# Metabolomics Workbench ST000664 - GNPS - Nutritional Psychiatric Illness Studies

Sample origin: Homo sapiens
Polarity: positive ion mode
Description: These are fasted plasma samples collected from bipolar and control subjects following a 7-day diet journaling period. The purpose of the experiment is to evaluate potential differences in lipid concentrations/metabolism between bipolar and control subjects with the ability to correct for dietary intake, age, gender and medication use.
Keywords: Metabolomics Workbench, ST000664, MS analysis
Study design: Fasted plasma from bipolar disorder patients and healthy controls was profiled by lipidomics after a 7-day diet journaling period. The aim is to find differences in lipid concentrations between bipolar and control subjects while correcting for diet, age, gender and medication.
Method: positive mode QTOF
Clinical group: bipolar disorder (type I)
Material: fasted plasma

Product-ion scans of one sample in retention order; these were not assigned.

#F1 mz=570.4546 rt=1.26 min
133.087 , 109 | 177.117 , 88 | 184.073 , 362 | 185.078 , 270 | 186.074 , 117 | 195.035 , 87 | 371.211 , 152 | 371.237 , 143
552.321 , 108 | 570.450 , 999

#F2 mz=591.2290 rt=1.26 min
59.061 , 23 | 114.949 , 22 | 116.971 , 118 | 152.988 , 19 | 195.035 , 999 | 531.173 , 81 | 531.236 , 58 | 532.254 , 192
533.353 , 35

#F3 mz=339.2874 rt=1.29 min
59.059 , 106 | 98.975 , 218 | 158.999 , 485 | 172.942 , 91 | 180.979 , 155 | 219.018 , 307 | 256.963 , 999 | 274.975 , 191
279.037 , 115 | 339.291 , 745

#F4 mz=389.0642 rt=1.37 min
114.951 , 30 | 116.968 , 376 | 134.979 , 47 | 195.035 , 999 | 207.034 , 23 | 223.065 , 67 | 281.050 , 54 | 297.080 , 26
371.052 , 179 | 371.073 , 22

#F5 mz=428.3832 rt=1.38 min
59.062 , 691 | 88.072 , 40 | 263.128 , 239 | 267.170 , 69 | 277.141 , 193 | 411.226 , 320 | 428.382 , 999

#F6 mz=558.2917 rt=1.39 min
104.108 , 45 | 162.945 , 24 | 319.194 , 100 | 443.188 , 55 | 499.224 , 226 | 499.252 , 25 | 502.259 , 116 | 505.411 , 50
523.445 , 42 | 558.291 , 999

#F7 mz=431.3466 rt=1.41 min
59.063 , 799 | 59.088 , 11 | 116.966 , 65 | 195.038 , 157 | 237.082 , 200 | 413.301 , 9 | 414.255 , 18 | 431.352 , 999

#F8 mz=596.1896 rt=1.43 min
117.011 , 52 | 359.077 , 63 | 415.140 , 63 | 467.034 , 65 | 493.094 , 56 | 523.108 , 454 | 549.139 , 21 | 549.162 , 61
579.167 , 999 | 596.193 , 237

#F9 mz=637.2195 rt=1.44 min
59.063 , 124 | 135.082 , 15 | 175.098 , 9 | 293.247 , 7 | 540.307 , 7 | 559.363 , 42 | 577.376 , 29 | 619.441 , 14
620.444 , 62 | 637.216 , 999

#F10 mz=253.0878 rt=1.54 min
59.063 , 383 | 88.937 , 23 | 114.954 , 39 | 116.968 , 695 | 118.982 , 10 | 134.979 , 59 | 152.990 , 26 | 195.037 , 999

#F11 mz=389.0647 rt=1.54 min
116.968 , 297 | 134.979 , 34 | 152.994 , 12 | 195.036 , 999 | 223.061 , 20 | 281.050 , 14 | 371.055 , 209 | 389.060 , 46

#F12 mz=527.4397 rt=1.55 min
59.064 , 222 | 133.086 , 29 | 195.031 , 41 | 327.202 , 38 | 328.213 , 71 | 333.191 , 23 | 510.414 , 56 | 525.711 , 43
527.440 , 999

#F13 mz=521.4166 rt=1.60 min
104.108 , 178 | 116.968 , 106 | 184.073 , 740 | 185.076 , 188 | 195.036 , 999 | 462.263 , 120 | 485.402 , 93 | 503.337 , 259
503.395 , 123 | 521.416 , 938

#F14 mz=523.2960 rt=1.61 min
59.061 , 28 | 116.961 , 19 | 125.003 , 50 | 184.073 , 222 | 185.079 , 70 | 195.040 , 31 | 523.304 , 999

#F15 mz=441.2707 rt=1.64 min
59.061 , 505 | 121.067 , 216 | 135.084 , 246 | 209.108 , 175 | 271.144 , 199 | 291.222 , 155 | 315.177 , 999 | 364.196 , 230
406.325 , 183 | 424.347 , 498

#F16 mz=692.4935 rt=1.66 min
184.074 , 34 | 305.254 , 39 | 497.342 , 140 | 498.346 , 368 | 518.320 , 63 | 534.292 , 107 | 589.157 , 37 | 632.242 , 38
675.463 , 121 | 692.492 , 999

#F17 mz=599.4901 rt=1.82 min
59.062 , 177 | 133.085 , 18 | 195.034 , 26 | 237.083 , 92 | 517.385 , 26 | 526.163 , 61 | 526.194 , 40 | 582.240 , 195
582.267 , 24 | 599.495 , 999

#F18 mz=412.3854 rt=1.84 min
59.063 , 999 | 100.110 , 200 | 217.017 , 367 | 218.022 , 209 | 232.980 , 470 | 293.003 , 348 | 293.177 , 539 | 352.048 , 192
352.222 , 295 | 377.307 , 240

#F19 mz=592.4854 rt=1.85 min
59.062 , 168 | 277.214 , 221 | 279.233 , 706 | 461.359 , 70 | 463.372 , 73 | 532.337 , 136 | 534.344 , 139 | 539.448 , 139
557.454 , 999 | 575.459 , 154

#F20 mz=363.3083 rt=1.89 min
59.064 , 172 | 89.060 , 175 | 133.091 , 168 | 195.123 , 999 | 242.984 , 93 | 281.173 , 110 | 286.218 , 108 | 303.218 , 397
346.013 , 103 | 363.307 , 999

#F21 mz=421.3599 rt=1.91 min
59.063 , 360 | 257.004 , 157 | 281.157 , 151 | 303.220 , 108 | 319.198 , 286 | 320.196 , 851 | 338.199 , 81 | 380.229 , 123
386.339 , 124 | 421.362 , 999

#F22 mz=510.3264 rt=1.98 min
86.098 , 34 | 104.108 , 168 | 125.000 , 52 | 166.063 , 17 | 184.073 , 999 | 258.109 , 24 | 327.289 , 49 | 433.270 , 17
492.343 , 284 | 508.718 , 20

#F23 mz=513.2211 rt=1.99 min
148.887 , 31 | 184.071 , 36 | 185.076 , 20 | 195.035 , 65 | 232.984 , 210 | 250.990 , 64 | 319.195 , 173 | 442.374 , 25
496.410 , 31 | 513.224 , 999

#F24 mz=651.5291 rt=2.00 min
59.062 , 139 | 371.002 , 34 | 457.209 , 17 | 457.278 , 8 | 457.334 , 12 | 544.340 , 9 | 633.408 , 20 | 651.529 , 999

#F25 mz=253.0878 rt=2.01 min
59.063 , 379 | 88.936 , 19 | 112.933 , 10 | 114.955 , 18 | 116.968 , 655 | 134.980 , 49 | 152.990 , 22 | 195.036 , 999

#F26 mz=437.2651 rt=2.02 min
59.063 , 364 | 195.027 , 82 | 256.961 , 131 | 319.196 , 999 | 320.194 , 94 | 337.209 , 182 | 377.152 , 204 | 377.238 , 144
377.255 , 175 | 401.342 , 70

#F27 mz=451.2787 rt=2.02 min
59.063 , 899 | 195.033 , 153 | 214.950 , 161 | 319.199 , 131 | 335.285 , 268 | 365.204 , 140 | 390.967 , 253 | 391.118 , 217
434.212 , 229 | 451.273 , 999

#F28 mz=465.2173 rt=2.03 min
220.120 , 372 | 220.140 , 124 | 223.161 , 187 | 235.145 , 823 | 237.165 , 836 | 313.135 , 222 | 319.199 , 149 | 331.152 , 999
405.203 , 168 | 448.336 , 531

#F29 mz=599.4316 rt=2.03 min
59.063 , 32 | 184.071 , 15 | 297.245 , 11 | 319.194 , 999 | 325.842 , 14 | 337.206 , 102 | 405.204 , 20 | 473.277 , 12
539.218 , 19 | 599.428 , 813

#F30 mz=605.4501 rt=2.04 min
59.063 , 80 | 195.034 , 78 | 217.018 , 322 | 325.210 , 999 | 411.045 , 216 | 411.386 , 43 | 434.236 , 45 | 501.222 , 41
545.346 , 43 | 587.423 , 37

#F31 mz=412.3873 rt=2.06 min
59.063 , 838 | 151.029 , 24 | 217.018 , 231 | 218.021 , 146 | 232.967 , 22 | 232.982 , 108 | 293.009 , 91 | 352.062 , 54
377.257 , 28 | 412.388 , 999

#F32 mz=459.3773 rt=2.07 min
59.064 , 468 | 297.239 , 86 | 354.979 , 63 | 371.178 , 129 | 401.083 , 67 | 441.335 , 105 | 459.379 , 999

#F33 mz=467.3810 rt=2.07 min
58.898 , 16 | 59.064 , 222 | 195.041 , 19 | 386.346 , 41 | 404.359 , 252 | 409.372 , 42 | 414.344 , 113 | 432.354 , 155
450.369 , 29 | 467.381 , 999

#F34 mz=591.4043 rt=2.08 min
59.062 , 469 | 407.337 , 68 | 426.995 , 70 | 474.268 , 183 | 487.267 , 111 | 531.152 , 39 | 533.315 , 114 | 533.341 , 999
547.206 , 39 | 555.438 , 119

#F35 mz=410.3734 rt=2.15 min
57.071 , 11 | 59.063 , 531 | 149.023 , 132 | 279.156 , 27 | 352.319 , 15 | 375.248 , 15 | 392.328 , 19 | 393.226 , 52
393.326 , 25 | 410.375 , 999

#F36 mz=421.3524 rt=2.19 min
59.063 , 93 | 89.062 , 101 | 133.087 , 180 | 239.149 , 999 | 240.987 , 94 | 256.967 , 134 | 257.001 , 268 | 275.016 , 116
320.197 , 125 | 338.969 , 201

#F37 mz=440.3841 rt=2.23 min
89.060 , 181 | 90.064 , 92 | 133.088 , 225 | 239.148 , 317 | 240.152 , 419 | 241.156 , 474 | 363.153 , 107 | 405.333 , 132
423.354 , 679 | 440.382 , 999

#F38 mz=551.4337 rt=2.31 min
119.086 , 122 | 120.088 , 66 | 133.065 , 32 | 238.168 , 36 | 295.194 , 999 | 309.135 , 43 | 313.204 , 249 | 491.224 , 74
534.285 , 443 | 551.434 , 735

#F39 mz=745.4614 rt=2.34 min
232.984 , 72 | 486.174 , 100 | 489.221 , 999 | 507.230 , 113 | 542.235 , 129 | 598.298 , 133 | 616.307 , 81 | 649.398 , 50
685.237 , 45 | 745.463 , 559

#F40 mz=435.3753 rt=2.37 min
59.062 , 657 | 145.108 , 128 | 195.035 , 274 | 295.192 , 183 | 314.984 , 573 | 377.190 , 575 | 377.202 , 161 | 393.164 , 145
417.329 , 333 | 435.381 , 999

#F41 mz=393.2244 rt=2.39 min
100.113 , 111 | 149.024 , 999 | 151.028 , 91 | 167.040 , 240 | 195.033 , 155 | 217.008 , 246 | 317.258 , 132 | 319.197 , 133
376.253 , 791 | 393.224 , 956

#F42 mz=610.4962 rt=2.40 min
279.232 , 296 | 295.194 , 105 | 354.228 , 131 | 403.350 , 109 | 416.207 , 126 | 490.205 , 109 | 490.232 , 242 | 557.447 , 367
575.463 , 999 | 593.475 , 743

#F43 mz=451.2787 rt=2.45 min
59.062 , 624 | 100.111 , 152 | 100.118 , 152 | 195.036 , 71 | 232.984 , 347 | 304.860 , 176 | 352.317 , 190 | 390.967 , 999

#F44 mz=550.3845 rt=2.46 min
119.085 , 324 | 133.065 , 63 | 184.074 , 292 | 195.035 , 54 | 237.162 , 166 | 279.116 , 63 | 309.136 , 93 | 413.196 , 92
533.288 , 999 | 550.382 , 648

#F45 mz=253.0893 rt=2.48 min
59.063 , 358 | 88.938 , 33 | 92.931 , 11 | 114.953 , 35 | 116.968 , 660 | 134.978 , 65 | 152.990 , 22 | 195.037 , 999
253.092 , 91

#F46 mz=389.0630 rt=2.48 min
114.953 , 13 | 116.967 , 282 | 134.979 , 47 | 152.989 , 23 | 195.036 , 999 | 329.012 , 17 | 353.046 , 14 | 371.053 , 212
389.065 , 49

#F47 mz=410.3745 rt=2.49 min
59.063 , 613 | 149.024 , 999 | 217.017 , 150 | 261.149 , 133 | 279.155 , 287 | 328.224 , 105 | 328.241 , 149 | 393.224 , 421
393.325 , 115 | 410.374 , 923

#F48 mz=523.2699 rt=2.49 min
59.062 , 116 | 184.073 , 119 | 195.032 , 79 | 403.209 , 863 | 403.239 , 59 | 463.225 , 407 | 481.224 , 74 | 505.424 , 101
506.364 , 91 | 523.273 , 999

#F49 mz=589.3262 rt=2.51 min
59.062 , 139 | 281.247 , 8 | 282.251 , 9 | 299.248 , 9 | 306.246 , 24 | 307.257 , 12 | 395.076 , 9 | 526.286 , 22
587.570 , 7 | 589.325 , 999

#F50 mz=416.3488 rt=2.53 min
59.062 , 752 | 119.083 , 152 | 120.091 , 87 | 255.192 , 63 | 297.276 , 171 | 304.075 , 104 | 399.231 , 79 | 399.257 , 587
399.348 , 40 | 416.352 , 999

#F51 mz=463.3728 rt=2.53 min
59.063 , 69 | 207.023 , 19 | 342.018 , 32 | 403.212 , 974 | 404.194 , 26 | 404.210 , 52 | 421.218 , 119 | 430.088 , 27
445.313 , 82 | 463.371 , 999

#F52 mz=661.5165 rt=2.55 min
321.209 , 999 | 339.222 , 439 | 379.161 , 120 | 379.265 , 489 | 601.293 , 282 | 603.466 , 283 | 603.502 , 226 | 625.432 , 230
626.441 , 154 | 661.507 , 878

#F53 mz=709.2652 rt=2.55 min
232.988 , 44 | 250.977 , 25 | 324.906 , 124 | 342.926 , 20 | 427.012 , 848 | 445.023 , 211 | 649.278 , 27 | 691.143 , 21
706.983 , 21 | 709.267 , 999

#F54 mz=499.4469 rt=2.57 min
59.062 , 348 | 133.097 , 113 | 217.017 , 999 | 285.183 , 495 | 321.208 , 556 | 373.976 , 189 | 379.168 , 808 | 380.262 , 286
439.231 , 205 | 439.280 , 154

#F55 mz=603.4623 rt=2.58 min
321.210 , 999 | 339.220 , 144 | 603.463 , 670

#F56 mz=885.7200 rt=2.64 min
321.209 , 620 | 339.220 , 173 | 497.282 , 28 | 553.240 , 29 | 554.269 , 44 | 555.267 , 66 | 603.431 , 69 | 603.466 , 999
638.310 , 47 | 867.608 , 37

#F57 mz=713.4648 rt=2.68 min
525.192 , 152 | 581.241 , 290 | 582.224 , 107 | 637.305 , 999 | 638.319 , 168 | 653.486 , 226 | 654.324 , 170 | 654.352 , 255
696.372 , 78 | 713.474 , 220

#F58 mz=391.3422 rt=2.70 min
89.061 , 143 | 117.976 , 73 | 133.086 , 218 | 149.023 , 999 | 167.035 , 157 | 177.113 , 108 | 195.121 , 940 | 251.050 , 478
279.160 , 113 | 283.136 , 68

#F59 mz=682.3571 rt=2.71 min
239.056 , 8 | 525.164 , 6 | 525.187 , 13 | 581.237 , 111 | 581.267 , 6 | 581.293 , 6 | 622.318 , 16 | 622.347 , 13
637.312 , 161 | 682.359 , 999

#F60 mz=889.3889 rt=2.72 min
59.063 , 63 | 195.035 , 292 | 253.089 , 999 | 695.355 , 281 | 695.396 , 10 | 831.321 , 49 | 889.396 , 233

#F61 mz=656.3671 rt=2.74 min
394.089 , 14 | 395.090 , 11 | 526.182 , 34 | 527.185 , 71 | 582.245 , 92 | 583.248 , 358 | 638.307 , 27 | 639.311 , 999

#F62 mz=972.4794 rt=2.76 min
525.182 , 22 | 581.240 , 165 | 637.304 , 999 | 638.309 , 21 | 654.329 , 222 | 972.478 , 148

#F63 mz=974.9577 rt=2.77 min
581.241 , 210 | 637.304 , 999 | 638.312 , 90 | 639.315 , 52 | 640.315 , 32 | 644.317 , 35 | 654.330 , 150 | 655.333 , 31
659.283 , 803 | 974.956 , 476

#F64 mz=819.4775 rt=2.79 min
427.187 , 28 | 429.248 , 18 | 489.186 , 16 | 525.178 , 15 | 581.242 , 130 | 637.303 , 999 | 638.309 , 33 | 654.334 , 414
757.481 , 19 | 759.528 , 15

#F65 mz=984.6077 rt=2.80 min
581.241 , 101 | 637.305 , 999 | 654.331 , 469 | 984.607 , 37

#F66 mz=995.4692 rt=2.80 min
581.228 , 116 | 581.242 , 45 | 637.305 , 999 | 637.345 , 113 | 638.302 , 113 | 659.274 , 239 | 659.305 , 143 | 663.539 , 115
695.339 , 147 | 871.422 , 66

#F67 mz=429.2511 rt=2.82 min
191.021 , 12 | 295.194 , 999 | 309.210 , 15 | 313.205 , 178 | 331.214 , 16 | 339.225 , 14 | 351.219 , 25 | 369.228 , 115
387.235 , 14 | 429.251 , 810

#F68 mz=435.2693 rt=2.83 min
104.993 , 102 | 137.015 , 12 | 301.208 , 104 | 314.988 , 36 | 353.267 , 999 | 375.248 , 185 | 435.267 , 228

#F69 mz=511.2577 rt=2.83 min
180.979 , 18 | 184.068 , 23 | 213.005 , 57 | 353.262 , 41 | 377.203 , 185 | 390.972 , 60 | 391.222 , 20 | 395.218 , 20
451.233 , 999 | 511.255 , 254

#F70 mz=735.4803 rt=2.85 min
295.193 , 222 | 313.206 , 57 | 369.229 , 94 | 387.241 , 98 | 405.205 , 81 | 607.460 , 174 | 625.469 , 218 | 662.424 , 28
699.507 , 250 | 735.485 , 999

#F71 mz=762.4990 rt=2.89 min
295.195 , 187 | 313.205 , 47 | 432.227 , 686 | 450.230 , 41 | 625.473 , 37 | 626.475 , 42 | 699.505 , 67 | 700.498 , 72
700.520 , 45 | 762.502 , 999

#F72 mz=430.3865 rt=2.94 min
100.112 , 34 | 195.044 , 20 | 295.195 , 106 | 296.198 , 395 | 311.293 , 929 | 313.210 , 41 | 314.206 , 106 | 370.234 , 112
372.056 , 23 | 430.386 , 999

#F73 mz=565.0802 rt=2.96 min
116.971 , 27 | 195.036 , 303 | 268.946 , 32 | 295.000 , 20 | 310.999 , 46 | 329.008 , 128 | 353.045 , 47 | 371.054 , 999
505.274 , 28 | 565.083 , 109

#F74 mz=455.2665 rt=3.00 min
59.061 , 23 | 261.125 , 24 | 321.209 , 999 | 335.227 , 78 | 339.219 , 179 | 365.226 , 38 | 395.246 , 215 | 397.331 , 60
420.354 , 21 | 455.270 , 580

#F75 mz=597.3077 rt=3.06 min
59.063 , 167 | 263.236 , 28 | 281.249 , 64 | 299.256 , 30 | 317.267 , 35 | 544.479 , 32 | 562.493 , 120 | 579.497 , 61
580.502 , 44 | 597.307 , 999

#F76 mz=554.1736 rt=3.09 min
207.032 , 103 | 223.063 , 276 | 266.998 , 209 | 281.051 , 268 | 297.081 , 70 | 355.069 , 812 | 371.101 , 999 | 519.133 , 42
537.147 , 96 | 554.176 , 189

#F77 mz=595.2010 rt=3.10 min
59.062 , 296 | 401.191 , 90 | 414.952 , 49 | 535.293 , 57 | 542.473 , 75 | 560.467 , 139 | 560.487 , 39 | 577.491 , 72
578.481 , 95 | 595.199 , 999

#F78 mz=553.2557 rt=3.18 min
59.061 , 36 | 184.073 , 28 | 185.073 , 23 | 419.183 , 102 | 493.210 , 167 | 553.254 , 999

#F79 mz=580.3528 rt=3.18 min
59.064 , 15 | 116.968 , 60 | 134.983 , 30 | 195.036 , 999 | 562.474 , 108 | 580.357 , 251

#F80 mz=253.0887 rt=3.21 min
59.063 , 374 | 88.937 , 23 | 114.952 , 23 | 116.968 , 719 | 134.978 , 64 | 152.991 , 28 | 195.036 , 999 | 253.088 , 83

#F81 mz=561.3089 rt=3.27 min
217.018 , 999 | 367.278 , 105 | 443.254 , 22 | 501.270 , 19 | 561.305 , 269

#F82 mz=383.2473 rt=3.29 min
309.212 , 18 | 322.200 , 13 | 323.224 , 999 | 324.231 , 47 | 341.235 , 182 | 343.237 , 10 | 383.250 , 184

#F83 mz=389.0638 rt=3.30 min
116.968 , 265 | 134.978 , 35 | 152.988 , 28 | 195.035 , 999 | 329.008 , 22 | 329.242 , 58 | 371.053 , 203 | 389.066 , 70

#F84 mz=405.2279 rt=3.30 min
59.063 , 37 | 116.967 , 30 | 121.099 , 23 | 195.034 , 53 | 323.223 , 350 | 341.245 , 64 | 345.204 , 26 | 345.227 , 58
370.291 , 40 | 405.227 , 999

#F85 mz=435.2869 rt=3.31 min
59.061 , 35 | 109.004 , 42 | 116.970 , 22 | 127.015 , 122 | 165.032 , 159 | 183.040 , 27 | 195.044 , 57 | 314.993 , 72
417.384 , 21 | 435.283 , 999

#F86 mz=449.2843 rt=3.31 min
104.993 , 67 | 116.967 , 43 | 195.040 , 103 | 356.082 , 51 | 367.283 , 999 | 372.105 , 52 | 386.338 , 59 | 389.251 , 53
389.269 , 309 | 432.352 , 56

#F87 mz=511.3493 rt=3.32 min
59.063 , 285 | 195.036 , 81 | 232.976 , 133 | 390.969 , 76 | 511.350 , 999

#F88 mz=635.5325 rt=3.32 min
59.063 , 134 | 195.028 , 37 | 232.980 , 82 | 329.241 , 372 | 355.218 , 134 | 517.251 , 223 | 575.311 , 107 | 635.532 , 999

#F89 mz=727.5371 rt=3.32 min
309.209 , 220 | 323.226 , 125 | 327.222 , 39 | 341.238 , 44 | 383.248 , 94 | 443.268 , 265 | 607.498 , 136 | 667.517 , 999
685.531 , 34 | 727.529 , 67

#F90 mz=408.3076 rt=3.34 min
81.019 , 111 | 178.120 , 113 | 206.151 , 122 | 220.163 , 120 | 221.175 , 821 | 248.163 , 112 | 250.178 , 999 | 266.172 , 261
362.302 , 270 | 408.308 , 454

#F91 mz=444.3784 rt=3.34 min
59.063 , 751 | 100.113 , 37 | 309.212 , 40 | 310.211 , 44 | 323.224 , 47 | 324.228 , 200 | 341.234 , 24 | 342.236 , 63
384.260 , 32 | 444.379 , 999

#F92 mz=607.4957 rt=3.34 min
217.013 , 49 | 323.225 , 999 | 341.229 , 211 | 367.283 , 104 | 413.258 , 98 | 505.399 , 41 | 547.286 , 85 | 549.307 , 57
549.338 , 85 | 607.498 , 743

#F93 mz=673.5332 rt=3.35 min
195.035 , 38 | 253.099 , 32 | 315.226 , 56 | 329.242 , 999 | 367.281 , 145 | 389.265 , 60 | 461.388 , 25 | 479.330 , 30
613.500 , 54 | 673.533 , 541

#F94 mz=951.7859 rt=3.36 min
323.218 , 22 | 323.233 , 15 | 327.226 , 34 | 383.242 , 30 | 607.486 , 74 | 607.509 , 32 | 667.514 , 999 | 891.544 , 35
891.754 , 71 | 951.781 , 161

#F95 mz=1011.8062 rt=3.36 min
443.032 , 66 | 443.266 , 29 | 667.521 , 999 | 668.513 , 78 | 685.516 , 46 | 727.258 , 113 | 727.532 , 78 | 727.545 , 59
951.780 , 132 | 1011.802 , 550

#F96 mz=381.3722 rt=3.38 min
69.072 , 59 | 238.998 , 55 | 260.955 , 798 | 320.998 , 190 | 323.227 , 507 | 346.128 , 66 | 363.370 , 538 | 381.367 , 999

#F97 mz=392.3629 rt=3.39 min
59.062 , 999 | 113.061 , 102 | 149.024 , 612 | 150.024 , 254 | 168.045 , 150 | 204.191 , 261 | 234.208 , 277 | 320.917 , 103
351.303 , 232 | 392.362 , 734

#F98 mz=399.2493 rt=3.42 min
59.065 , 184 | 173.097 , 252 | 199.075 , 462 | 256.967 , 306 | 296.298 , 247 | 299.149 , 455 | 299.165 , 248 | 299.184 , 413
338.965 , 999 | 381.316 , 980

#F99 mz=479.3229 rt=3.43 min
59.062 , 316 | 140.069 , 88 | 164.070 , 78 | 176.070 , 105 | 195.037 , 95 | 309.200 , 107 | 415.378 , 329 | 443.374 , 347
461.379 , 716 | 479.324 , 999

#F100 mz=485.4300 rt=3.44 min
100.114 , 424 | 323.226 , 136 | 324.203 , 46 | 324.229 , 152 | 326.278 , 168 | 326.295 , 213 | 336.361 , 93 | 342.233 , 117
439.359 , 159 | 485.424 , 999

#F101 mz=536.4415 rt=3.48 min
59.064 , 53 | 140.069 , 30 | 176.069 , 28 | 281.053 , 67 | 414.367 , 43 | 442.368 , 140 | 460.379 , 298 | 478.387 , 999
501.397 , 26 | 536.443 , 885

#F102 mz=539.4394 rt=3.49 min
59.062 , 341 | 195.035 , 100 | 253.123 , 32 | 418.957 , 56 | 457.317 , 73 | 477.294 , 56 | 477.317 , 100 | 479.285 , 60
481.410 , 119 | 539.435 , 999

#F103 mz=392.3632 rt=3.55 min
57.075 , 65 | 59.062 , 384 | 71.092 , 62 | 149.023 , 999 | 150.027 , 803 | 167.034 , 260 | 168.039 , 163 | 280.153 , 76
333.289 , 62 | 392.360 , 418

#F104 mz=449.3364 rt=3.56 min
59.063 , 960 | 116.966 , 57 | 254.089 , 80 | 255.001 , 159 | 342.309 , 65 | 381.300 , 58 | 414.332 , 137 | 432.333 , 78
432.354 , 78 | 449.338 , 999

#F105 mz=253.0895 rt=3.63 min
59.063 , 378 | 88.938 , 30 | 114.954 , 30 | 116.968 , 650 | 134.978 , 54 | 152.989 , 26 | 195.037 , 999

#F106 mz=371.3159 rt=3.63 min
59.063 , 131 | 116.968 , 395 | 184.855 , 41 | 195.035 , 999 | 268.948 , 143 | 295.005 , 67 | 309.273 , 48 | 310.995 , 110
329.004 , 237 | 353.037 , 67

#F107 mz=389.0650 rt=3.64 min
116.968 , 278 | 134.978 , 39 | 152.988 , 16 | 195.036 , 999 | 329.006 , 15 | 371.052 , 188 | 389.064 , 60

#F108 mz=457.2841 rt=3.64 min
314.990 , 21 | 323.224 , 999 | 341.236 , 190 | 379.258 , 11 | 396.989 , 27 | 397.260 , 127 | 439.274 , 20 | 457.281 , 863

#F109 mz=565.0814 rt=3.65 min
116.968 , 36 | 195.037 , 282 | 268.955 , 28 | 310.997 , 43 | 329.006 , 117 | 353.044 , 22 | 371.053 , 999 | 565.081 , 102

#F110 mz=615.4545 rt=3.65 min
133.084 , 82 | 195.033 , 53 | 281.246 , 113 | 282.251 , 120 | 317.270 , 56 | 481.208 , 75 | 555.245 , 400 | 598.525 , 109
606.953 , 191 | 615.453 , 999

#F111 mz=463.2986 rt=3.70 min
104.993 , 64 | 195.034 , 25 | 281.054 , 16 | 329.242 , 81 | 381.297 , 999 | 403.275 , 198 | 430.083 , 64 | 445.364 , 15
446.126 , 10 | 463.296 , 284

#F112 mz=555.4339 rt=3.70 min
195.037 , 620 | 196.037 , 483 | 197.040 , 291 | 356.069 , 304 | 372.107 , 463 | 397.268 , 321 | 421.170 , 402 | 481.204 , 303
495.228 , 999 | 497.279 , 785

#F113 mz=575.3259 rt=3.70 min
217.017 , 999 | 323.221 , 32 | 381.299 , 109 | 457.267 , 11 | 457.288 , 21 | 515.336 , 21 | 558.463 , 11 | 575.328 , 281

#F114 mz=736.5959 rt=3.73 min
341.304 , 331 | 342.308 , 420 | 343.310 , 255 | 359.315 , 472 | 360.318 , 703 | 361.320 , 382 | 376.342 , 236 | 377.343 , 345
378.289 , 855 | 557.440 , 999

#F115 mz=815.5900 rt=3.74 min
323.225 , 249 | 341.237 , 53 | 397.261 , 102 | 415.272 , 58 | 457.282 , 999 | 475.296 , 16 | 663.516 , 95 | 681.530 , 111
755.565 , 433 | 815.588 , 912

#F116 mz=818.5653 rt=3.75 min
323.225 , 155 | 341.234 , 30 | 397.263 , 56 | 460.256 , 662 | 478.266 , 27 | 663.519 , 20 | 681.528 , 23 | 755.564 , 47
756.571 , 25 | 818.563 , 999

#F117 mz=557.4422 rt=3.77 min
131.002 , 37 | 223.049 , 57 | 245.159 , 103 | 323.227 , 236 | 341.237 , 45 | 341.304 , 26 | 378.287 , 999 | 397.258 , 17
415.273 , 128 | 557.441 , 713

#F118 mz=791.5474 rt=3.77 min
323.226 , 230 | 341.237 , 54 | 397.261 , 113 | 415.273 , 105 | 433.238 , 81 | 489.310 , 27 | 663.522 , 168 | 681.528 , 241
755.569 , 296 | 791.544 , 999
